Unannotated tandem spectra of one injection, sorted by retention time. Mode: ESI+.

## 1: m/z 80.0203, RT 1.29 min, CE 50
80.0203 -> I=100
63.9976 -> I=77
62.0140 -> I=72
65.0012 -> I=63
64.9970 -> I=43
42.0338 -> I=26
62.0101 -> I=22

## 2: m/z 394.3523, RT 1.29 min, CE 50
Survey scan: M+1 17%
82.0548 -> I=100
394.3517 -> I=90
228.9187 -> I=80
80.8016 -> I=74
69.3931 -> I=71

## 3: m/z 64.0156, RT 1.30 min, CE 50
57.2796 -> I=100
50.9797 -> I=91

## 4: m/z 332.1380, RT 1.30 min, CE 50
91.0541 -> I=100
58.0650 -> I=37
240.2683 -> I=23

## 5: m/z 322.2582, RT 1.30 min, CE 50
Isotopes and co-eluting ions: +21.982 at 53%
95.0420 -> I=100
88.9575 -> I=91
208.8879 -> I=90
60.2544 -> I=86
53.8084 -> I=80

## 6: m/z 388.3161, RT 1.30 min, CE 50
76.3328 -> I=100
94.8285 -> I=95
146.5305 -> I=91
56.8954 -> I=85
151.3787 -> I=84

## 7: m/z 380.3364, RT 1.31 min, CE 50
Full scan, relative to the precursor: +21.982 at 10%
89.0595 -> I=100
116.9761 -> I=75
187.2253 -> I=72
228.1754 -> I=71
216.1572 -> I=70
314.8723 -> I=68

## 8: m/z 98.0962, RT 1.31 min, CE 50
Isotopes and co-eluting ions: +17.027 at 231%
57.0700 -> I=100

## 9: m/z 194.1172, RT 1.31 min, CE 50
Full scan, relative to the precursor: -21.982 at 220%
135.0443 -> I=100
63.8888 -> I=28
57.8899 -> I=28
79.6922 -> I=28

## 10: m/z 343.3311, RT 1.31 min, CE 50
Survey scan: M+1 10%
340.2269 -> I=100
158.2407 -> I=90
61.2361 -> I=80

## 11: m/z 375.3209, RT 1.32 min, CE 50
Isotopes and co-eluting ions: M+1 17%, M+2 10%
358.9707 -> I=100
71.8831 -> I=90
225.9879 -> I=88
127.8375 -> I=83

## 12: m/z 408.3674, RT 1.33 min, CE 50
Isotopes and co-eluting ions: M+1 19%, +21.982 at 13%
115.6969 -> I=100
382.3882 -> I=99
54.8750 -> I=91
163.3152 -> I=90
53.6604 -> I=85
65.2366 -> I=82
94.5988 -> I=77

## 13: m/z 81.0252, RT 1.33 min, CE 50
65.9934 -> I=100
63.0064 -> I=41
64.0142 -> I=11
42.0337 -> I=9
64.9854 -> I=4
48.9907 -> I=4

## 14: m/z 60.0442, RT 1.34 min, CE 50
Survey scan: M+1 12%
60.0443 -> I=100
43.0178 -> I=35
42.0337 -> I=1

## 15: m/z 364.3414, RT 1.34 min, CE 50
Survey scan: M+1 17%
157.2923 -> I=100
356.9438 -> I=99
50.6851 -> I=98

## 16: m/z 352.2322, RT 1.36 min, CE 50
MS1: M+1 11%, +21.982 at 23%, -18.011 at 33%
245.6106 -> I=100
262.4628 -> I=93
51.9707 -> I=89
51.9205 -> I=83
56.9722 -> I=83
54.3694 -> I=80

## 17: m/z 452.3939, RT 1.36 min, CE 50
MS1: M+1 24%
89.0599 -> I=100
261.0032 -> I=60
379.9112 -> I=58
267.0176 -> I=57
182.0089 -> I=53

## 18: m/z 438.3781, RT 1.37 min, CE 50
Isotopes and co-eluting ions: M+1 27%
89.0596 -> I=100
133.0870 -> I=94
173.2538 -> I=56
108.8080 -> I=45
108.5925 -> I=44
53.2178 -> I=43
66.1457 -> I=43
97.2897 -> I=43
58.7195 -> I=43

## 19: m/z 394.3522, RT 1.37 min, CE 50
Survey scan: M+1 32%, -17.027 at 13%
394.3499 -> I=100
283.0385 -> I=70
224.8476 -> I=67
190.9082 -> I=65
105.8766 -> I=62
53.9875 -> I=61

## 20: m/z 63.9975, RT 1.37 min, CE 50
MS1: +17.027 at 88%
43.9780 -> I=100
47.8633 -> I=70
57.5022 -> I=70
50.4669 -> I=69
41.0084 -> I=67
41.0899 -> I=65
54.9934 -> I=64
52.5474 -> I=63
40.0638 -> I=63
58.4222 -> I=62

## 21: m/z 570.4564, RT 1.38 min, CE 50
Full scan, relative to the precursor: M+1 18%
89.0595 -> I=100
360.8185 -> I=68
87.4093 -> I=68
94.8054 -> I=64

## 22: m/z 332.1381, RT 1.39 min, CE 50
91.0541 -> I=100
58.0650 -> I=42
240.2684 -> I=26

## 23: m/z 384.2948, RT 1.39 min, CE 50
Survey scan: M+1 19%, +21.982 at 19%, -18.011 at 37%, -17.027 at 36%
59.0493 -> I=100
145.8312 -> I=89
138.8855 -> I=85
202.2051 -> I=77
107.9222 -> I=71

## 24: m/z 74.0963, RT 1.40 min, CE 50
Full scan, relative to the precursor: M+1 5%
74.0963 -> I=100
46.0650 -> I=12

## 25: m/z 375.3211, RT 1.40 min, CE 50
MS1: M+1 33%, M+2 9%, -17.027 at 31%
55.8325 -> I=100
53.7125 -> I=99
244.5041 -> I=85
207.3678 -> I=78

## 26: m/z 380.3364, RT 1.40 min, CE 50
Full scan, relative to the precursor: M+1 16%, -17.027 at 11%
78.5281 -> I=100
220.2318 -> I=98
109.3123 -> I=98
117.1863 -> I=96
83.6105 -> I=96
50.5767 -> I=95
127.1629 -> I=93

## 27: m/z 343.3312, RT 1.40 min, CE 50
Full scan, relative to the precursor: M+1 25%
53.8133 -> I=100
57.3107 -> I=98

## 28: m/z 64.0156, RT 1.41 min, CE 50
52.0081 -> I=100

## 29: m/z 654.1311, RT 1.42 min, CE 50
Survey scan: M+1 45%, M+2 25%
654.1317 -> I=100
501.1402 -> I=62
619.1655 -> I=50
560.1517 -> I=33
196.0275 -> I=14
618.1642 -> I=12
500.1273 -> I=12
168.0136 -> I=12
211.9701 -> I=10

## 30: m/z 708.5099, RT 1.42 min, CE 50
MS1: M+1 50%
495.2676 -> I=100
551.3295 -> I=98
327.0760 -> I=85
383.1410 -> I=68
439.2044 -> I=58
607.3901 -> I=32
251.0465 -> I=23
261.1651 -> I=11
135.0609 -> I=10
98.9831 -> I=10

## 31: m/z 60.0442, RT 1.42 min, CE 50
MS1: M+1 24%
60.0443 -> I=100
43.0178 -> I=37
42.0337 -> I=1

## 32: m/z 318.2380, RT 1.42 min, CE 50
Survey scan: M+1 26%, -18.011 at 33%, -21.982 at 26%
251.4887 -> I=100
87.6279 -> I=88
183.1364 -> I=83
52.2839 -> I=81
101.1977 -> I=76
120.5168 -> I=74

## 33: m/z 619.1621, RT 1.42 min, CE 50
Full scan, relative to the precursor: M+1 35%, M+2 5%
501.1446 -> I=100
560.1653 -> I=94
500.1510 -> I=59
499.1501 -> I=36
559.1655 -> I=22
485.1216 -> I=13
486.1336 -> I=11
558.1632 -> I=9
498.1492 -> I=8
481.5299 -> I=6

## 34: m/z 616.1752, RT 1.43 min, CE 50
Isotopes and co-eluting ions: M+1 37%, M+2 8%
616.1754 -> I=100
557.1624 -> I=68
498.1494 -> I=64
497.1415 -> I=40
483.1260 -> I=12
482.1183 -> I=7
468.1024 -> I=5
496.1329 -> I=3
481.1093 -> I=2
467.0950 -> I=2

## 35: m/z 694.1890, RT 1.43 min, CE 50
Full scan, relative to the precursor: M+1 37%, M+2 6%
616.1751 -> I=100
557.1620 -> I=78
498.1493 -> I=64
497.1421 -> I=38
483.1256 -> I=12
482.1204 -> I=6
468.1064 -> I=3
496.1368 -> I=3
557.0502 -> I=3
467.0953 -> I=2

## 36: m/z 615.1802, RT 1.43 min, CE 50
615.1818 -> I=100
497.1548 -> I=67
556.1694 -> I=62
496.1494 -> I=44
557.1610 -> I=18
498.1515 -> I=16
482.1309 -> I=12
495.1454 -> I=8
483.1344 -> I=6
481.1237 -> I=6

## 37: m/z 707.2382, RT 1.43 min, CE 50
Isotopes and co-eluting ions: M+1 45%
616.1696 -> I=100
89.3737 -> I=74
497.1442 -> I=70
194.2190 -> I=69
80.3830 -> I=67
128.4522 -> I=63
82.8457 -> I=55

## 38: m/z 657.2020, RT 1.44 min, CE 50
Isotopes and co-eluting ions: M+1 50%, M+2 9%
143.5479 -> I=100
280.7831 -> I=94
74.9800 -> I=93
109.5398 -> I=90
76.3293 -> I=85
487.6922 -> I=84
326.5549 -> I=83

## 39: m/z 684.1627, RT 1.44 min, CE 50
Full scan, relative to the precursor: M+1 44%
521.1379 -> I=100
594.1693 -> I=55
656.1703 -> I=31
638.1586 -> I=23
498.1531 -> I=23
550.1860 -> I=22
416.1237 -> I=13
123.9669 -> I=13
117.1504 -> I=13

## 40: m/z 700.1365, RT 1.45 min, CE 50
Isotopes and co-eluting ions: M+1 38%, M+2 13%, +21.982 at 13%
617.1797 -> I=100
499.1549 -> I=83
322.2320 -> I=68
322.0281 -> I=64
368.4115 -> I=60

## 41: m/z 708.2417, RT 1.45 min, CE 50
495.2667 -> I=100
551.3276 -> I=83
327.0783 -> I=64
439.2052 -> I=59
383.1397 -> I=48
607.3882 -> I=30
361.7586 -> I=15
279.7175 -> I=15
88.0734 -> I=14
457.4738 -> I=14

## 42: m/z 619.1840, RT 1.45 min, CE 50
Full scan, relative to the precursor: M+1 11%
619.1804 -> I=100
560.1671 -> I=50
501.1499 -> I=44
500.1507 -> I=30
499.1477 -> I=21
559.1702 -> I=11
498.1420 -> I=10
485.1281 -> I=7
558.1699 -> I=6
486.1339 -> I=6

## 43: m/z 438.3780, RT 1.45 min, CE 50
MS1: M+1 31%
89.0600 -> I=100
260.2083 -> I=38
161.1872 -> I=36
203.0907 -> I=35
240.9943 -> I=33

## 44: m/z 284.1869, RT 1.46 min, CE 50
89.0600 -> I=100
175.4687 -> I=68
50.6230 -> I=63
118.4491 -> I=59
237.6107 -> I=57
175.4875 -> I=57
61.1338 -> I=55
191.7077 -> I=54
80.8067 -> I=54
54.7930 -> I=53

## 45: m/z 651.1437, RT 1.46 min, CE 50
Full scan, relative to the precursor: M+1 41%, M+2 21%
615.1685 -> I=100
497.1413 -> I=67
483.1245 -> I=57
557.1647 -> I=56
498.1491 -> I=55
542.1379 -> I=46
482.1180 -> I=38
651.1460 -> I=30
541.1333 -> I=30
616.1798 -> I=21

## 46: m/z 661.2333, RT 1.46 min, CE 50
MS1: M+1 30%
616.1716 -> I=100
557.1625 -> I=97
498.1490 -> I=88
544.1565 -> I=56
485.1390 -> I=37
483.1272 -> I=35
497.1440 -> I=35
482.1306 -> I=19
229.9898 -> I=17
186.1386 -> I=17

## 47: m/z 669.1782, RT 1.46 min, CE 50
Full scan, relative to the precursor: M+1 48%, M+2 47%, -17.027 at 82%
616.1718 -> I=100
557.1649 -> I=62
498.1504 -> I=52
270.8739 -> I=23
320.0724 -> I=23
623.1407 -> I=21
271.2027 -> I=21
208.8206 -> I=20
169.9284 -> I=19

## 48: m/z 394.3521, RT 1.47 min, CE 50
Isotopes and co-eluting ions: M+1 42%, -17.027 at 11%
394.3480 -> I=100
89.0596 -> I=86
364.2510 -> I=73
320.9148 -> I=69

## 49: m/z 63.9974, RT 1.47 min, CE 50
48.9378 -> I=100
40.4884 -> I=94

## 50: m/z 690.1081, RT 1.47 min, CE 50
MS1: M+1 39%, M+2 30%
557.1635 -> I=100
616.1772 -> I=63
498.1516 -> I=43
497.1411 -> I=32
95.0093 -> I=24
94.8656 -> I=22

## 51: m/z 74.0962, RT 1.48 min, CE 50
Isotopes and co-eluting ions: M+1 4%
74.0963 -> I=100
46.0650 -> I=12

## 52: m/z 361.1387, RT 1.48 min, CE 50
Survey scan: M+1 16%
361.1422 -> I=100
301.1162 -> I=48
214.0731 -> I=32
91.0543 -> I=29
129.1685 -> I=29
241.0988 -> I=24
83.1086 -> I=24

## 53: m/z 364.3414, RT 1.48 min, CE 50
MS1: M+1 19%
142.1326 -> I=100
57.5076 -> I=88
345.7693 -> I=88
51.1941 -> I=84
169.8216 -> I=84

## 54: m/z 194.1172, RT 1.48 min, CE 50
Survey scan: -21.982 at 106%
135.0440 -> I=100
194.1172 -> I=41
110.5515 -> I=38
127.6391 -> I=34
98.5114 -> I=33
77.3758 -> I=32
71.8073 -> I=32
143.8745 -> I=31

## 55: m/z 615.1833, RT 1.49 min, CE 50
615.1829 -> I=100
497.1548 -> I=74
556.1698 -> I=68
496.1497 -> I=46
498.1509 -> I=18
557.1630 -> I=16
482.1321 -> I=12
481.1273 -> I=10
495.1432 -> I=8
483.1273 -> I=6

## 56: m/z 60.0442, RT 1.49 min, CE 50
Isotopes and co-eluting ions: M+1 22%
60.0443 -> I=100
43.0178 -> I=37
42.0337 -> I=1

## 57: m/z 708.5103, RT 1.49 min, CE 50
495.2682 -> I=100
551.3282 -> I=71
327.0783 -> I=68
439.2043 -> I=60
383.1417 -> I=53
607.3929 -> I=26

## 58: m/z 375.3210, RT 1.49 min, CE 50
290.4009 -> I=100
158.8165 -> I=99
275.2791 -> I=89
291.4102 -> I=85

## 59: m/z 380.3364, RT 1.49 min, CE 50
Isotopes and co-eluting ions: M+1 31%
172.1594 -> I=100
367.9642 -> I=98
89.0600 -> I=95
157.9593 -> I=86
92.8668 -> I=83

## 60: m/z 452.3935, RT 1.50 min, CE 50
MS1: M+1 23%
89.0599 -> I=100
94.9231 -> I=58
96.0279 -> I=52
125.9921 -> I=49
345.9807 -> I=44

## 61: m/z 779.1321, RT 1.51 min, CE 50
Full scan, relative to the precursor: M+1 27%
155.2768 -> I=100
186.6618 -> I=89

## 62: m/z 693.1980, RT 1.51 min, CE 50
556.1701 -> I=100
615.1874 -> I=83
497.1536 -> I=81
557.1667 -> I=72
496.1492 -> I=68
616.1756 -> I=58
498.1494 -> I=50
111.0301 -> I=27
347.3657 -> I=21
78.9005 -> I=20

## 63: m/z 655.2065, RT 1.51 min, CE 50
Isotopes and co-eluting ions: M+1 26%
228.4198 -> I=100
296.6142 -> I=84
80.5973 -> I=81
96.8490 -> I=80
390.0490 -> I=77

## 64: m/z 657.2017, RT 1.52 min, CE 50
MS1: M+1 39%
616.1753 -> I=100
557.1652 -> I=89
498.1479 -> I=66
228.4180 -> I=48
122.5059 -> I=44
72.4933 -> I=43
147.2063 -> I=43

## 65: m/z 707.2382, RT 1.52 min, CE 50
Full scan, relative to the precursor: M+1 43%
557.1652 -> I=100
617.1752 -> I=88
498.1530 -> I=72
616.1743 -> I=53
497.1383 -> I=49
638.4287 -> I=38
651.3829 -> I=33

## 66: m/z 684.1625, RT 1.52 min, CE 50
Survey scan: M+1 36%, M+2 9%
521.1390 -> I=100
594.1700 -> I=52
638.1572 -> I=24
498.1528 -> I=20
612.1759 -> I=18
656.1705 -> I=18
579.1471 -> I=13
550.1755 -> I=12
535.1548 -> I=7
499.1589 -> I=5

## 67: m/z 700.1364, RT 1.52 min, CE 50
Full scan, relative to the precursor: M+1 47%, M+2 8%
610.1382 -> I=100
498.1475 -> I=94
483.1186 -> I=89
139.3109 -> I=51
90.1634 -> I=49

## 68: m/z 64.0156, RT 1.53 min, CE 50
45.9642 -> I=100
52.7618 -> I=86
48.4375 -> I=85
55.2885 -> I=81

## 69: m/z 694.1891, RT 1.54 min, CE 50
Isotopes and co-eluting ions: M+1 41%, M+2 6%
618.1809 -> I=100
559.1680 -> I=67
616.1749 -> I=54
499.1498 -> I=50
498.1471 -> I=50
500.1556 -> I=48
557.1627 -> I=42
497.1410 -> I=26
558.1650 -> I=15
617.1792 -> I=14

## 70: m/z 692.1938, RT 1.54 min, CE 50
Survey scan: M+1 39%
614.1804 -> I=100
555.1675 -> I=63
496.1544 -> I=48
495.1458 -> I=28
481.1364 -> I=9
495.0631 -> I=5
480.1192 -> I=4
545.0873 -> I=3
340.7367 -> I=3
367.8367 -> I=3

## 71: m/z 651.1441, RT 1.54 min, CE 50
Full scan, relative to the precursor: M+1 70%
615.1675 -> I=100
557.1595 -> I=56
497.1409 -> I=52
498.1494 -> I=47
483.1248 -> I=43
482.1202 -> I=36
651.1439 -> I=34
592.1367 -> I=25
542.1353 -> I=23
541.1294 -> I=19

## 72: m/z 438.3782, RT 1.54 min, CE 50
89.0600 -> I=100
51.8980 -> I=40

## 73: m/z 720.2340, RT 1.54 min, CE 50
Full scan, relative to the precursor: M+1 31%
616.1774 -> I=100
557.1616 -> I=94
498.1544 -> I=93
497.1454 -> I=48
478.4138 -> I=20
627.4028 -> I=20
408.3188 -> I=18

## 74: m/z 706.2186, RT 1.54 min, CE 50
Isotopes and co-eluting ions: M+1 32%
498.1483 -> I=100
557.1650 -> I=84
616.1770 -> I=68
497.1413 -> I=45
210.8623 -> I=32
90.8822 -> I=31
203.1401 -> I=30
303.0710 -> I=26

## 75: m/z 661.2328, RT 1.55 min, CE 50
557.1560 -> I=100
498.1455 -> I=91
616.1746 -> I=78
617.1777 -> I=67
485.1441 -> I=48
497.1418 -> I=42
544.1562 -> I=42
558.1650 -> I=40
483.1269 -> I=35
499.1586 -> I=31

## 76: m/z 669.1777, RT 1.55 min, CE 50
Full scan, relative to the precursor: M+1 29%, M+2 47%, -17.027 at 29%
557.1633 -> I=100
616.1790 -> I=90
498.1532 -> I=62
187.9376 -> I=22
208.9723 -> I=21

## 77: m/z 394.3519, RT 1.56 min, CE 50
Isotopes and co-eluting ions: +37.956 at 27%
394.3483 -> I=100
89.0602 -> I=94
94.7765 -> I=91
101.1078 -> I=84

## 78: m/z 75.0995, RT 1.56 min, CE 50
75.1000 -> I=100
48.7930 -> I=31

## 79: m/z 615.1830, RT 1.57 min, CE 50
615.1829 -> I=100
497.1552 -> I=83
556.1697 -> I=72
496.1499 -> I=50
557.1627 -> I=27
498.1498 -> I=27
482.1302 -> I=17
495.1446 -> I=10
481.1267 -> I=9
555.1666 -> I=6

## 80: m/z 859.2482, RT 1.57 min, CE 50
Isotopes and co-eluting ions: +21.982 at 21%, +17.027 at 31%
616.1753 -> I=100
557.1647 -> I=79
498.1487 -> I=66
497.1414 -> I=43
483.1261 -> I=15
535.8851 -> I=6
468.0210 -> I=6
599.4528 -> I=5

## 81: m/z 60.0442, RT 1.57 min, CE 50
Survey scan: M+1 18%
60.0443 -> I=100
43.0177 -> I=37
42.0337 -> I=1

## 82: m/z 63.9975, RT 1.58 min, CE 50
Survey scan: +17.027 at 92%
63.9978 -> I=100
48.8457 -> I=84
48.8957 -> I=78
53.0404 -> I=74

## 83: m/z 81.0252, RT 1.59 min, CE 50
65.9935 -> I=100
63.0064 -> I=50
42.0338 -> I=15
64.0142 -> I=8
48.9907 -> I=3
64.9856 -> I=3

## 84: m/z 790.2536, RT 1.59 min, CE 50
228.4159 -> I=100
664.7937 -> I=77
616.1750 -> I=70
113.4956 -> I=62

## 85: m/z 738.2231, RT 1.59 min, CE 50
595.6133 -> I=100
385.8864 -> I=83
369.2022 -> I=81
94.0992 -> I=78

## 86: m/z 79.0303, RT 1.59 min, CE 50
63.9977 -> I=100
61.0106 -> I=51
42.0338 -> I=14
62.0184 -> I=9
62.9898 -> I=4
46.9949 -> I=3

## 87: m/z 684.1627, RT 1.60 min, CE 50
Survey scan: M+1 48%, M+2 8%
521.1398 -> I=100
594.1698 -> I=61
498.1484 -> I=25
612.1780 -> I=18
656.1682 -> I=18
638.1594 -> I=16
579.1483 -> I=10
550.1792 -> I=10
497.1415 -> I=7
562.1644 -> I=7

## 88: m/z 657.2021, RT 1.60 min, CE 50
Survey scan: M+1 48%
498.1526 -> I=100
616.1778 -> I=99
590.5978 -> I=44
201.0081 -> I=43
148.0133 -> I=42
187.0152 -> I=40
145.0588 -> I=38

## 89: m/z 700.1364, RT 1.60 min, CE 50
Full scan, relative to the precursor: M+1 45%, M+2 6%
610.1431 -> I=100
498.1465 -> I=62
537.1233 -> I=46
497.1442 -> I=31
242.7374 -> I=31
514.9045 -> I=28
215.8495 -> I=28

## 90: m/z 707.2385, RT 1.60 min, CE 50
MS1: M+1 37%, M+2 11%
616.1701 -> I=100
558.1702 -> I=99
498.1430 -> I=85
499.1533 -> I=83
551.3340 -> I=83
557.1724 -> I=81
93.9463 -> I=71
218.8063 -> I=69

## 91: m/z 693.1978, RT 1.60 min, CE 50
615.1841 -> I=100
556.1708 -> I=60
497.1505 -> I=51
557.1629 -> I=48
496.1494 -> I=31
113.9745 -> I=25
616.1796 -> I=25
498.1479 -> I=23
331.6989 -> I=22

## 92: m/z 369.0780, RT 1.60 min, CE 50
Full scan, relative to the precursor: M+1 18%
261.0202 -> I=100
369.0823 -> I=77
275.0380 -> I=53
129.0669 -> I=42
215.1127 -> I=42
100.0544 -> I=38

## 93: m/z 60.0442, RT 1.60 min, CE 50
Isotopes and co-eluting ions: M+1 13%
44.0211 -> I=100
44.0131 -> I=20
43.0178 -> I=15
43.6110 -> I=14

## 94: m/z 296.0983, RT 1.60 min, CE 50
243.2491 -> I=100
100.0529 -> I=98
136.0621 -> I=98
284.3352 -> I=94
252.7179 -> I=92
87.1110 -> I=85

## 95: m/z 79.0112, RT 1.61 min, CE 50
63.9977 -> I=100
61.0106 -> I=51
42.0338 -> I=16
62.0184 -> I=12
62.9898 -> I=6

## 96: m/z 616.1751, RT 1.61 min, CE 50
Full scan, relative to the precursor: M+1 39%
616.1757 -> I=100
557.1626 -> I=70
498.1496 -> I=58
497.1418 -> I=36
483.1264 -> I=11
482.1180 -> I=5
468.1027 -> I=4
496.1340 -> I=2
467.0948 -> I=2
481.1079 -> I=2

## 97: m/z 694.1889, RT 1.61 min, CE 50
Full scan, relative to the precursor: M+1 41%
616.1758 -> I=100
557.1629 -> I=79
498.1496 -> I=60
497.1421 -> I=43
483.1254 -> I=13
482.1174 -> I=5
496.1380 -> I=4
468.1044 -> I=3
557.2741 -> I=2
657.1993 -> I=2

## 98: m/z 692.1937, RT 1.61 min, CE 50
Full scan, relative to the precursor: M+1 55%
614.1831 -> I=100
555.1631 -> I=62
496.1543 -> I=48
495.1503 -> I=43
616.1793 -> I=25
481.1321 -> I=18
498.1525 -> I=18
557.1561 -> I=17
312.7520 -> I=14
82.0347 -> I=13

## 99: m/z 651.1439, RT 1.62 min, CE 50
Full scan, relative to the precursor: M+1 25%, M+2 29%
615.1678 -> I=100
497.1401 -> I=65
483.1227 -> I=51
498.1451 -> I=49
482.1178 -> I=46
557.1605 -> I=36
651.1452 -> I=35
542.1432 -> I=31
541.1324 -> I=28
592.1358 -> I=22

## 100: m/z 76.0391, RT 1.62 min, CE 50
76.0394 -> I=100
40.2552 -> I=45
68.2224 -> I=42
44.3518 -> I=41
52.8441 -> I=40
52.3337 -> I=38

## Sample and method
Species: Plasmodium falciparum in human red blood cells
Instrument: Thermo Orbitrap Exploris 240
Sample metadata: material: red blood cells; health: infected; time: 8 h; treatment: vehicle (DMSO); strain: PfD7-GFP; chromatography: HILIC; Atlantis Premier BEH Z-HILIC (100 x 2.1mm, 1.7um)
Study: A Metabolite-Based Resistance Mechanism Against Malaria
